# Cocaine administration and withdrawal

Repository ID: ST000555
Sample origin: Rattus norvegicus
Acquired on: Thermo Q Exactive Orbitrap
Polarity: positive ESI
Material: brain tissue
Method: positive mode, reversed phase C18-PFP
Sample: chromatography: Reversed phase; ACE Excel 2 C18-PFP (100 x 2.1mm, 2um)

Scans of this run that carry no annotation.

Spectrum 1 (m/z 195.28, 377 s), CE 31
Peak m/z | 163.95 | 151.14 | 178.07 | 177.11 | 162.90 | 166.00 | 164.96 | 154.11 | 167.10 | 150.28
Abundance | 100 | 56 | 54 | 46 | 40 | 36 | 35 | 34 | 28 | 22

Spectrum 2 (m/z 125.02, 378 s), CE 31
Peak m/z | 107.02 | 93.04 | 125.02
Abundance | 100 | 11 | 10

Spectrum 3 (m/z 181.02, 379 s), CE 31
Peak m/z | 149.00 | 134.10 | 133.11 | 135.07 | 162.15 | 163.08 | 152.14 | 161.01 | 132.27
Abundance | 100 | 73 | 46 | 20 | 7 | 6 | 4 | 3 | 2

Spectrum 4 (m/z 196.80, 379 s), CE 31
Peak m/z | 163.97
Abundance | 100

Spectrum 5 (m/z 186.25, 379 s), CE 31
Peak m/z | 169.05 | 110.08 | 153.86 | 167.05 | 168.11 | 126.16 | 143.10 | 140.15 | 141.03 | 157.07
Abundance | 100 | 96 | 95 | 91 | 67 | 32 | 28 | 24 | 24 | 22

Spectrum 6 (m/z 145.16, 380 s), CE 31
Peak m/z | 127.04 | 99.09 | 85.14 | 98.21
Abundance | 100 | 23 | 22 | 2

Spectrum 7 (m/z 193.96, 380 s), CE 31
Peak m/z | 161.93 | 149.02 | 146.92 | 175.06 | 165.07 | 161.10 | 176.20 | 150.01 | 164.06 | 166.14
Abundance | 100 | 91 | 38 | 35 | 31 | 25 | 13 | 13 | 12 | 11

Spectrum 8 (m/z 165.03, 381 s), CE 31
Peak m/z | 132.99 | 132.00 | 133.97 | 117.99 | 149.89 | 135.05 | 150.98
Abundance | 100 | 60 | 33 | 13 | 3 | 3 | 2

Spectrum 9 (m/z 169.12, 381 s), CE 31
Peak m/z | 151.08 | 136.94 | 141.11 | 150.17 | 123.13 | 131.99 | 107.07 | 140.07 | 152.08 | 136.02
Abundance | 100 | 66 | 30 | 23 | 15 | 7 | 7 | 6 | 6 | 5

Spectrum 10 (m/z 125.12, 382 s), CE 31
Peak m/z | 107.03 | 93.12 | 125.04 | 97.14
Abundance | 100 | 13 | 10 | 2

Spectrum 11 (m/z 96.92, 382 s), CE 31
Peak m/z | 79.10 | 69.06 | 55.16 | 66.99 | 97.15 | 59.33
Abundance | 100 | 82 | 32 | 9 | 6 | 3

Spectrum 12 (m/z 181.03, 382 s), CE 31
Peak m/z | 148.97 | 134.14 | 133.16 | 135.12 | 163.07 | 162.07 | 152.07 | 105.00
Abundance | 100 | 53 | 34 | 13 | 6 | 5 | 5 | 3

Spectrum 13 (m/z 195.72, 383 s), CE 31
Peak m/z | 164.09
Abundance | 100

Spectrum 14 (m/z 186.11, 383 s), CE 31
Peak m/z | 153.95 | 167.04 | 110.08 | 169.06 | 168.20 | 157.12 | 170.02 | 139.15 | 153.17 | 140.09
Abundance | 100 | 88 | 69 | 50 | 46 | 25 | 22 | 17 | 17 | 13

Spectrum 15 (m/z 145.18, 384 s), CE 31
Peak m/z | 127.00 | 99.08 | 85.12
Abundance | 100 | 28 | 16

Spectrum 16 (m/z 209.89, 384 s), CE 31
Peak m/z | 177.90 | 163.01 | 167.09 | 163.99 | 139.03 | 176.84 | 192.01 | 191.06 | 181.98 | 179.98
Abundance | 100 | 9 | 8 | 7 | 7 | 5 | 5 | 5 | 4 | 3

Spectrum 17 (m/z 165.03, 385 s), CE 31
Peak m/z | 133.01 | 131.98 | 133.96 | 118.06 | 149.90 | 150.88
Abundance | 100 | 56 | 32 | 12 | 3 | 2

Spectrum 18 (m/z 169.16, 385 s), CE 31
Peak m/z | 151.11 | 136.91 | 141.12 | 150.18 | 123.17 | 107.18 | 152.08 | 109.08 | 140.11 | 125.14
Abundance | 100 | 46 | 28 | 17 | 14 | 7 | 5 | 4 | 4 | 3

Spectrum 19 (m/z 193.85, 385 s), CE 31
Peak m/z | 161.99 | 149.08 | 175.01 | 147.06 | 164.87 | 176.06 | 160.93 | 148.01 | 180.02 | 166.15
Abundance | 100 | 33 | 24 | 17 | 17 | 9 | 8 | 5 | 5 | 4

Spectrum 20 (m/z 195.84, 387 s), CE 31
Peak m/z | 164.06
Abundance | 100

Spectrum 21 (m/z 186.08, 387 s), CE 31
Peak m/z | 167.08 | 110.10 | 169.05 | 168.26 | 170.05 | 157.11 | 154.04 | 138.98 | 143.08 | 140.16
Abundance | 100 | 63 | 58 | 49 | 43 | 25 | 21 | 20 | 16 | 14

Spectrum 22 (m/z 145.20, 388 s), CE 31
Peak m/z | 127.01 | 99.08 | 85.08 | 98.24
Abundance | 100 | 28 | 13 | 2

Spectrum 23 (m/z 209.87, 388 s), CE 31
Peak m/z | 177.88 | 163.10 | 139.15 | 164.00 | 167.15 | 191.08 | 192.08 | 182.02 | 179.99
Abundance | 100 | 7 | 6 | 6 | 6 | 4 | 4 | 3 | 2

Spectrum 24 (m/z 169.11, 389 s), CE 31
Peak m/z | 151.11 | 137.05 | 150.29 | 141.13 | 123.20 | 107.13 | 140.27 | 152.13 | 109.17 | 125.00
Abundance | 100 | 30 | 22 | 22 | 15 | 8 | 4 | 4 | 3 | 3

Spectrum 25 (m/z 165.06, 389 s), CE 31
Peak m/z | 133.00 | 132.02 | 133.97 | 118.06 | 149.94 | 134.98 | 150.94
Abundance | 100 | 59 | 34 | 14 | 3 | 2 | 2

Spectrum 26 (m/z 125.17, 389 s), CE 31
Peak m/z | 107.04 | 93.10 | 125.01 | 97.11
Abundance | 100 | 11 | 10 | 3

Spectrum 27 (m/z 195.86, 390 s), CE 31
Peak m/z | 164.08
Abundance | 100

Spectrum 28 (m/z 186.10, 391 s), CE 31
Peak m/z | 167.07 | 169.00 | 110.14 | 170.11 | 168.08 | 157.12 | 143.03 | 123.12 | 139.18 | 154.00
Abundance | 100 | 85 | 69 | 45 | 36 | 22 | 16 | 15 | 14 | 13

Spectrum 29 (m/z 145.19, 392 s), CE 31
Peak m/z | 127.02 | 99.07 | 85.22 | 98.36 | 100.98 | 101.99
Abundance | 100 | 26 | 14 | 3 | 2 | 2

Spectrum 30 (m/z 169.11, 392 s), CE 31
Peak m/z | 151.10 | 141.10 | 136.99 | 150.20 | 123.11 | 107.11 | 109.13 | 152.10 | 140.11 | 124.08
Abundance | 100 | 24 | 22 | 15 | 13 | 6 | 4 | 4 | 3 | 2

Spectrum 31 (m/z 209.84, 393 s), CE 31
Peak m/z | 177.96 | 163.00 | 164.06 | 167.20 | 139.10 | 192.10 | 191.07 | 181.96 | 179.90
Abundance | 100 | 8 | 7 | 4 | 4 | 3 | 3 | 2 | 2

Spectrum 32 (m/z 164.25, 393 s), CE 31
Peak m/z | 131.94 | 133.96 | 117.98 | 133.16 | 149.88 | 107.17 | 135.01 | 146.06 | 118.99 | 105.05
Abundance | 100 | 61 | 24 | 8 | 5 | 4 | 3 | 2 | 2 | 2

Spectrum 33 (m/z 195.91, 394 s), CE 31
Peak m/z | 163.96
Abundance | 100

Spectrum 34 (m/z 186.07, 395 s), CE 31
Peak m/z | 169.07 | 167.08 | 170.02 | 110.13 | 168.21 | 157.11 | 123.18 | 143.09 | 139.11 | 151.17
Abundance | 100 | 92 | 77 | 61 | 50 | 25 | 22 | 19 | 17 | 14

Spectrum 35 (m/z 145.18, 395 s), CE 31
Peak m/z | 127.01 | 99.09 | 85.20 | 98.32 | 102.05
Abundance | 100 | 28 | 13 | 4 | 3

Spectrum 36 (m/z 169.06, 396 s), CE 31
Peak m/z | 151.09 | 141.22 | 136.99 | 150.23 | 123.19 | 107.13 | 152.07 | 109.20 | 148.98 | 140.12
Abundance | 100 | 25 | 20 | 17 | 15 | 7 | 5 | 4 | 3 | 3

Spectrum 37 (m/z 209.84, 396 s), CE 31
Peak m/z | 177.92 | 164.00 | 163.03 | 167.13 | 139.19 | 191.04 | 192.05 | 195.64
Abundance | 100 | 7 | 6 | 4 | 3 | 2 | 2 | 2

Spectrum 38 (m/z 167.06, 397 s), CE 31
Peak m/z | 134.96 | 149.05 | 120.15 | 121.08 | 139.14 | 134.10 | 138.08 | 123.09 | 107.16 | 147.94
Abundance | 100 | 31 | 23 | 19 | 10 | 9 | 8 | 7 | 4 | 4

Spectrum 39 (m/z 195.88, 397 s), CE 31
Peak m/z | 164.00
Abundance | 100

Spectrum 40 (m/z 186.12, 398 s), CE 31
Peak m/z | 169.01 | 167.07 | 169.97 | 110.09 | 168.23 | 123.14 | 143.10 | 139.10 | 151.03 | 157.21
Abundance | 100 | 74 | 72 | 48 | 42 | 21 | 15 | 15 | 12 | 11

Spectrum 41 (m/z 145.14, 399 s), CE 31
Peak m/z | 127.03 | 99.12 | 85.10 | 98.17 | 102.01 | 126.02
Abundance | 100 | 28 | 14 | 3 | 3 | 2

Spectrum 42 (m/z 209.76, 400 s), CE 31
Peak m/z | 177.91 | 163.05 | 164.02 | 139.04 | 167.10 | 191.13 | 195.51 | 192.08 | 182.00
Abundance | 100 | 9 | 6 | 5 | 5 | 3 | 3 | 3 | 2

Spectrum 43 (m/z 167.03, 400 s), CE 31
Peak m/z | 134.97 | 149.04 | 120.09 | 121.11 | 139.07 | 138.09 | 134.03 | 148.15 | 123.09 | 125.19
Abundance | 100 | 42 | 37 | 28 | 15 | 11 | 9 | 9 | 8 | 6

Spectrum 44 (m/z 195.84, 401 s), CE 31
Peak m/z | 163.93
Abundance | 100

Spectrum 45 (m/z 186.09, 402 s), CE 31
Peak m/z | 169.06 | 167.08 | 170.12 | 110.09 | 168.23 | 157.01 | 142.84 | 123.16 | 139.13 | 151.15
Abundance | 100 | 82 | 71 | 57 | 48 | 22 | 21 | 18 | 17 | 12

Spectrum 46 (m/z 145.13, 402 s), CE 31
Peak m/z | 127.00 | 99.08 | 85.13 | 98.22 | 101.99
Abundance | 100 | 29 | 14 | 3 | 3

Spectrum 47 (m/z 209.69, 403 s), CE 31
Peak m/z | 177.87 | 163.00 | 164.00 | 139.03 | 167.10 | 191.08 | 191.99 | 179.98 | 182.00
Abundance | 100 | 11 | 7 | 5 | 5 | 3 | 3 | 3 | 2

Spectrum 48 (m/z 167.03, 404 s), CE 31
Peak m/z | 134.97 | 149.05 | 120.10 | 121.08 | 139.09 | 138.10 | 123.15 | 134.01 | 148.03 | 125.18
Abundance | 100 | 68 | 64 | 45 | 27 | 16 | 14 | 12 | 11 | 9

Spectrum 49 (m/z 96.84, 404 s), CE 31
Peak m/z | 79.04 | 69.01 | 55.12 | 97.13
Abundance | 100 | 22 | 13 | 4

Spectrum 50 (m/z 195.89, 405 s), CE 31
Peak m/z | 164.01 | 178.04
Abundance | 100 | 2

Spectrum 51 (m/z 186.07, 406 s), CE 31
Peak m/z | 169.03 | 170.07 | 167.09 | 110.10 | 168.23 | 123.14 | 143.05 | 157.08 | 139.15 | 120.09
Abundance | 100 | 97 | 87 | 48 | 47 | 26 | 19 | 17 | 17 | 12

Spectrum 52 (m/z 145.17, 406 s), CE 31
Peak m/z | 127.04 | 99.10 | 85.13 | 101.97 | 98.13
Abundance | 100 | 27 | 13 | 3 | 2

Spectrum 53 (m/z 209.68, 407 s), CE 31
Peak m/z | 177.97 | 162.99 | 139.10 | 167.07 | 164.04 | 192.08 | 191.06 | 179.93 | 195.58 | 181.96
Abundance | 100 | 14 | 8 | 7 | 7 | 4 | 4 | 3 | 2 | 2

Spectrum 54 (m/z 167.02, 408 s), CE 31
Peak m/z | 149.09 | 135.01 | 120.08 | 121.18 | 139.09 | 148.32 | 138.18 | 123.09 | 107.18 | 134.01
Abundance | 100 | 90 | 74 | 64 | 32 | 22 | 22 | 20 | 14 | 13

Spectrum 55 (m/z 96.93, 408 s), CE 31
Peak m/z | 79.05 | 69.15 | 55.07 | 96.78
Abundance | 100 | 9 | 7 | 3

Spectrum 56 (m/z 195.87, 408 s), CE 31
Peak m/z | 163.91 | 178.01 | 177.04
Abundance | 100 | 4 | 3

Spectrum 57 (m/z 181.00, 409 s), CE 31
Peak m/z | 134.15 | 148.97 | 133.16 | 163.11 | 135.18 | 162.09 | 152.08 | 153.12 | 132.17 | 150.98
Abundance | 100 | 72 | 59 | 28 | 24 | 10 | 9 | 4 | 3 | 2

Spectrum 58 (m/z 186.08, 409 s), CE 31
Peak m/z | 169.03 | 170.01 | 167.10 | 110.11 | 168.20 | 142.98 | 123.12 | 139.13 | 157.11 | 151.20
Abundance | 100 | 99 | 85 | 54 | 48 | 27 | 26 | 19 | 16 | 13

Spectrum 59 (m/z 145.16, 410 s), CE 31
Peak m/z | 127.00 | 99.09 | 85.05 | 102.04 | 98.31
Abundance | 100 | 29 | 16 | 4 | 4

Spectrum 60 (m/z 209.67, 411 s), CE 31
Peak m/z | 178.02 | 162.99 | 139.12 | 164.05 | 167.07 | 177.06 | 191.10 | 192.01 | 182.01 | 181.03
Abundance | 100 | 21 | 10 | 9 | 9 | 6 | 6 | 5 | 4 | 3

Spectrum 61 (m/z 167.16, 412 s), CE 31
Peak m/z | 149.06 | 121.14 | 120.13 | 134.98 | 139.18 | 150.08 | 138.08 | 107.18 | 123.09 | 125.16
Abundance | 100 | 74 | 62 | 51 | 39 | 22 | 21 | 16 | 15 | 14

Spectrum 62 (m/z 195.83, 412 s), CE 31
Peak m/z | 164.05 | 163.16 | 177.98 | 177.04 | 149.05 | 151.04 | 179.08 | 154.15 | 181.65
Abundance | 100 | 9 | 9 | 7 | 3 | 3 | 2 | 2 | 2

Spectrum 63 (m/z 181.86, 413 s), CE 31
Peak m/z | 134.17 | 133.15 | 135.11 | 148.99 | 164.03 | 163.07 | 154.19 | 136.17 | 153.06 | 161.99
Abundance | 100 | 48 | 44 | 26 | 13 | 10 | 6 | 6 | 4 | 3

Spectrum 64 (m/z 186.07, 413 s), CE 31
Peak m/z | 169.04 | 167.10 | 170.02 | 110.09 | 168.24 | 123.09 | 157.11 | 143.04 | 139.16 | 120.00
Abundance | 100 | 82 | 77 | 43 | 42 | 22 | 16 | 16 | 15 | 11

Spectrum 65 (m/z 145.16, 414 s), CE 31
Peak m/z | 126.98 | 99.09 | 85.11 | 101.99 | 98.11
Abundance | 100 | 28 | 15 | 4 | 3

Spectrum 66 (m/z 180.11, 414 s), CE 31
Peak m/z | 133.10 | 134.11 | 163.03 | 151.01 | 162.04 | 152.02 | 135.08 | 161.07 | 146.96 | 132.34
Abundance | 100 | 100 | 95 | 75 | 62 | 38 | 28 | 21 | 13 | 12

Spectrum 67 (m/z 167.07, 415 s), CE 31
Peak m/z | 149.08 | 120.08 | 121.15 | 139.11 | 134.94 | 138.20 | 148.13 | 123.04 | 107.20 | 150.09
Abundance | 100 | 97 | 82 | 44 | 24 | 23 | 21 | 19 | 19 | 14

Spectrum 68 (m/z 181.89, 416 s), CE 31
Peak m/z | 134.12 | 133.15 | 135.13 | 164.07 | 163.22 | 149.04 | 154.16 | 136.21 | 162.06 | 153.02
Abundance | 100 | 51 | 44 | 19 | 14 | 12 | 6 | 6 | 4 | 3

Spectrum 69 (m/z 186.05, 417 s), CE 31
Peak m/z | 170.00 | 169.11 | 167.06 | 168.31 | 110.13 | 123.21 | 157.12 | 143.01 | 150.92 | 139.19
Abundance | 100 | 84 | 74 | 44 | 40 | 21 | 17 | 15 | 15 | 13

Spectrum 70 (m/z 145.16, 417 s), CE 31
Peak m/z | 126.98 | 99.10 | 85.11 | 102.07 | 98.17 | 103.18
Abundance | 100 | 29 | 16 | 6 | 4 | 2

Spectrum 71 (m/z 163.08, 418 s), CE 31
Peak m/z | 107.07 | 131.99 | 145.06 | 89.11 | 133.99 | 117.07 | 145.97 | 119.03 | 144.05 | 118.01
Abundance | 100 | 34 | 27 | 25 | 20 | 17 | 16 | 11 | 9 | 8

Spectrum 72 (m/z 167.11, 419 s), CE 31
Peak m/z | 149.11 | 120.12 | 121.12 | 139.13 | 138.12 | 123.08 | 150.12 | 148.04 | 125.10 | 107.19
Abundance | 100 | 89 | 66 | 42 | 26 | 24 | 22 | 18 | 17 | 16

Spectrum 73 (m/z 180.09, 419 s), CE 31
Peak m/z | 163.03 | 133.09 | 151.01 | 134.10 | 162.01 | 152.12 | 135.10 | 160.99 | 146.91 | 132.11
Abundance | 100 | 97 | 93 | 82 | 70 | 34 | 25 | 21 | 16 | 8

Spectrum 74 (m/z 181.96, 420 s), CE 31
Peak m/z | 134.14 | 133.10 | 135.13 | 163.98 | 163.22 | 154.14 | 136.18 | 148.94 | 161.96 | 153.08
Abundance | 100 | 47 | 43 | 29 | 14 | 7 | 6 | 4 | 4 | 3

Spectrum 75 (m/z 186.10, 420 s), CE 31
Peak m/z | 169.95 | 169.04 | 167.06 | 168.23 | 110.13 | 123.12 | 143.10 | 139.13 | 157.05 | 120.05
Abundance | 100 | 93 | 70 | 35 | 33 | 21 | 17 | 15 | 13 | 12

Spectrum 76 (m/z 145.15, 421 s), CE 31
Peak m/z | 127.06 | 99.09 | 85.14 | 102.00 | 126.02 | 98.17 | 103.20
Abundance | 100 | 30 | 18 | 6 | 4 | 3 | 2

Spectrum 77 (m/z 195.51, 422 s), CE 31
Peak m/z | 177.05 | 162.98 | 178.01 | 152.01 | 151.11 | 167.12 | 148.94 | 164.06 | 154.14 | 168.22
Abundance | 100 | 86 | 82 | 48 | 48 | 43 | 43 | 35 | 29 | 27

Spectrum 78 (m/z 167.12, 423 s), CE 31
Peak m/z | 149.11 | 120.05 | 121.16 | 139.08 | 138.12 | 148.24 | 123.11 | 150.15 | 125.11 | 107.14
Abundance | 100 | 86 | 74 | 51 | 24 | 22 | 21 | 18 | 15 | 13

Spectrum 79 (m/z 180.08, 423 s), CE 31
Peak m/z | 134.13 | 133.12 | 163.10 | 150.93 | 162.06 | 152.08 | 161.02 | 135.18 | 132.15 | 147.02
Abundance | 100 | 96 | 95 | 91 | 78 | 37 | 27 | 23 | 12 | 10

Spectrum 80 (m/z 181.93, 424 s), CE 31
Peak m/z | 134.15 | 133.10 | 135.12 | 163.96 | 163.22 | 136.12 | 154.02 | 161.99 | 153.06 | 149.05
Abundance | 100 | 45 | 39 | 32 | 16 | 6 | 5 | 4 | 3 | 3

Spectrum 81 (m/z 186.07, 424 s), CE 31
Peak m/z | 170.01 | 169.10 | 167.13 | 168.44 | 110.16 | 123.12 | 142.91 | 139.14 | 151.12 | 120.06
Abundance | 100 | 76 | 70 | 48 | 37 | 19 | 17 | 15 | 13 | 12

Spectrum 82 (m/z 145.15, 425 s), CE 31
Peak m/z | 127.00 | 99.06 | 85.11 | 101.97 | 98.18 | 103.17
Abundance | 100 | 28 | 17 | 9 | 4 | 3

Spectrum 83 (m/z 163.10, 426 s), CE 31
Peak m/z | 107.06 | 145.99 | 89.17 | 145.02 | 117.13 | 119.01 | 144.00 | 132.05 | 135.05 | 101.13
Abundance | 100 | 32 | 31 | 27 | 18 | 12 | 12 | 10 | 8 | 7

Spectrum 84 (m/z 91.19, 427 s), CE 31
Peak m/z | 73.13 | 75.20
Abundance | 100 | 4

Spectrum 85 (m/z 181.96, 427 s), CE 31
Peak m/z | 134.15 | 133.16 | 135.14 | 163.98 | 163.23 | 154.09 | 136.16 | 162.07 | 165.12 | 153.06
Abundance | 100 | 48 | 41 | 37 | 16 | 7 | 6 | 4 | 3 | 3

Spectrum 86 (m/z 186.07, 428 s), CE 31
Peak m/z | 170.10 | 169.06 | 167.07 | 168.27 | 110.05 | 123.19 | 142.96 | 157.18 | 120.09 | 139.09
Abundance | 100 | 77 | 60 | 32 | 30 | 20 | 19 | 12 | 11 | 11

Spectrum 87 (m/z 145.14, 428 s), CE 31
Peak m/z | 126.99 | 99.11 | 85.15 | 101.96 | 98.29 | 103.23
Abundance | 100 | 26 | 17 | 8 | 4 | 2

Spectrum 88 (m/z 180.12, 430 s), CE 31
Peak m/z | 163.11 | 134.11 | 133.10 | 162.00 | 150.98 | 135.08 | 152.09 | 161.07 | 132.08 | 145.13
Abundance | 100 | 86 | 81 | 74 | 51 | 26 | 25 | 19 | 6 | 4

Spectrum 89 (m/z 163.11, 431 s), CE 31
Peak m/z | 107.06 | 145.97 | 145.14 | 89.08 | 117.07 | 119.03 | 144.00 | 131.96 | 101.09 | 135.10
Abundance | 100 | 45 | 27 | 27 | 15 | 10 | 9 | 8 | 7 | 6

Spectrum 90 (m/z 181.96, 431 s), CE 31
Peak m/z | 134.14 | 133.16 | 163.95 | 135.10 | 163.30 | 154.07 | 136.15 | 153.12 | 161.98 | 165.12
Abundance | 100 | 53 | 46 | 45 | 20 | 6 | 5 | 3 | 3 | 2

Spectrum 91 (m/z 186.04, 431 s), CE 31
Peak m/z | 170.07 | 169.01 | 167.06 | 168.26 | 110.11 | 123.20 | 143.15 | 151.12 | 139.12 | 120.02
Abundance | 100 | 72 | 56 | 31 | 29 | 17 | 12 | 11 | 11 | 11

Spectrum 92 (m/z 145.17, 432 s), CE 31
Peak m/z | 127.02 | 99.16 | 85.14 | 102.00 | 98.24 | 103.17 | 117.07
Abundance | 100 | 26 | 18 | 8 | 4 | 3 | 2

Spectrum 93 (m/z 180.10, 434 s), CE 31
Peak m/z | 163.14 | 134.12 | 133.14 | 162.01 | 150.98 | 135.20 | 161.19 | 152.08 | 132.35 | 145.03
Abundance | 100 | 100 | 81 | 72 | 54 | 26 | 26 | 25 | 10 | 5

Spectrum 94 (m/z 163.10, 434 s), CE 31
Peak m/z | 107.14 | 145.97 | 89.09 | 145.09 | 117.08 | 144.09 | 119.06 | 101.02 | 132.09 | 135.03
Abundance | 100 | 36 | 27 | 24 | 15 | 12 | 10 | 8 | 8 | 7

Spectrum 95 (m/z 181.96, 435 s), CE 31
Peak m/z | 134.13 | 163.93 | 133.17 | 135.14 | 163.21 | 136.12 | 154.10 | 162.03 | 165.12 | 153.10
Abundance | 100 | 55 | 50 | 41 | 14 | 6 | 5 | 3 | 3 | 3

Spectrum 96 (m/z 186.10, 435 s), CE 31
Peak m/z | 169.96 | 169.00 | 167.07 | 168.20 | 110.12 | 123.15 | 142.90 | 139.13 | 157.10 | 120.14
Abundance | 100 | 94 | 63 | 31 | 31 | 22 | 19 | 12 | 12 | 12

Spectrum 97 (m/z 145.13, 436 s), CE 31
Peak m/z | 127.05 | 99.09 | 85.12 | 101.96 | 126.15 | 98.15 | 103.17
Abundance | 100 | 29 | 23 | 10 | 5 | 4 | 3

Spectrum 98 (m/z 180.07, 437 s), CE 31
Peak m/z | 163.15 | 134.10 | 133.11 | 161.99 | 150.98 | 152.09 | 135.16 | 160.99 | 132.32 | 123.14
Abundance | 100 | 92 | 77 | 64 | 56 | 27 | 21 | 21 | 10 | 6

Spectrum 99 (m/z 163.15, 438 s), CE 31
Peak m/z | 107.09 | 145.97 | 145.14 | 89.13 | 117.08 | 135.07 | 119.11 | 144.06 | 101.13 | 136.01
Abundance | 100 | 59 | 34 | 30 | 17 | 9 | 8 | 7 | 7 | 7

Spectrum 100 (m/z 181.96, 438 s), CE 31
Peak m/z | 134.15 | 163.96 | 133.16 | 135.11 | 163.31 | 136.19 | 154.12 | 162.09 | 165.14 | 153.10
Abundance | 100 | 49 | 49 | 44 | 17 | 7 | 6 | 4 | 3 | 3

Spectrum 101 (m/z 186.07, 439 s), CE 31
Peak m/z | 170.01 | 169.06 | 167.06 | 110.07 | 168.24 | 142.90 | 123.21 | 120.08 | 139.17 | 104.09
Abundance | 100 | 69 | 51 | 30 | 27 | 19 | 19 | 14 | 10 | 10

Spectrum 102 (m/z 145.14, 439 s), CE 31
Peak m/z | 127.00 | 99.10 | 85.09 | 101.98 | 98.16 | 103.16
Abundance | 100 | 26 | 25 | 8 | 4 | 3

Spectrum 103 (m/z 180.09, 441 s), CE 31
Peak m/z | 163.13 | 134.12 | 133.10 | 162.00 | 150.94 | 135.12 | 152.15 | 161.06 | 132.10 | 137.11
Abundance | 100 | 88 | 75 | 70 | 53 | 22 | 21 | 20 | 8 | 6

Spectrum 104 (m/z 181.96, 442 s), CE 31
Peak m/z | 134.11 | 133.11 | 135.11 | 163.97 | 163.25 | 136.15 | 154.16 | 162.10 | 153.10 | 140.16
Abundance | 100 | 44 | 39 | 34 | 13 | 6 | 4 | 4 | 3 | 2

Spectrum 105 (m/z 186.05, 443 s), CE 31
Peak m/z | 170.11 | 169.08 | 167.07 | 110.10 | 168.26 | 142.98 | 123.13 | 120.08 | 157.06 | 104.15
Abundance | 100 | 88 | 57 | 32 | 32 | 20 | 18 | 15 | 12 | 11

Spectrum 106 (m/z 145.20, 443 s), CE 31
Peak m/z | 127.04 | 85.10 | 99.10 | 102.05 | 103.15 | 98.10
Abundance | 100 | 27 | 26 | 6 | 3 | 2

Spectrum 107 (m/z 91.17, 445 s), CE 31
Peak m/z | 73.13
Abundance | 100

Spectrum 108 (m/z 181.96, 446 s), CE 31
Peak m/z | 134.15 | 133.15 | 135.12 | 163.99 | 163.02 | 154.12 | 136.10 | 153.09 | 165.08 | 149.00
Abundance | 100 | 48 | 41 | 26 | 10 | 5 | 5 | 3 | 3 | 3

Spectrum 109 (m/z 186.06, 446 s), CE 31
Peak m/z | 169.06 | 170.00 | 167.08 | 168.26 | 110.11 | 123.16 | 142.92 | 120.08 | 151.07 | 157.15
Abundance | 100 | 95 | 70 | 45 | 40 | 24 | 19 | 14 | 13 | 13

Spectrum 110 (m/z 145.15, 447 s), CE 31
Peak m/z | 127.00 | 85.13 | 99.16 | 101.98 | 98.20 | 103.10 | 86.19
Abundance | 100 | 29 | 27 | 6 | 5 | 3 | 2

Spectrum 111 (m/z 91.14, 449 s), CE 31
Peak m/z | 73.13 | 72.46 | 62.99 | 61.26
Abundance | 100 | 15 | 4 | 3

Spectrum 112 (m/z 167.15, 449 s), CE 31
Peak m/z | 149.09 | 121.17 | 120.10 | 139.08 | 150.20 | 123.13 | 107.13 | 138.17 | 148.16 | 125.08
Abundance | 100 | 80 | 77 | 51 | 21 | 20 | 19 | 18 | 18 | 14

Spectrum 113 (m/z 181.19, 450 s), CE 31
Peak m/z | 134.14 | 133.13 | 135.13 | 163.06 | 148.98 | 152.07 | 162.07 | 164.14 | 154.18 | 153.04
Abundance | 100 | 58 | 32 | 18 | 11 | 8 | 7 | 6 | 4 | 4

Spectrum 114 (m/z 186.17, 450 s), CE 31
Peak m/z | 169.05 | 170.10 | 167.09 | 168.29 | 110.07 | 123.12 | 150.98 | 143.12 | 120.08 | 157.04
Abundance | 100 | 85 | 49 | 36 | 33 | 24 | 18 | 13 | 12 | 12
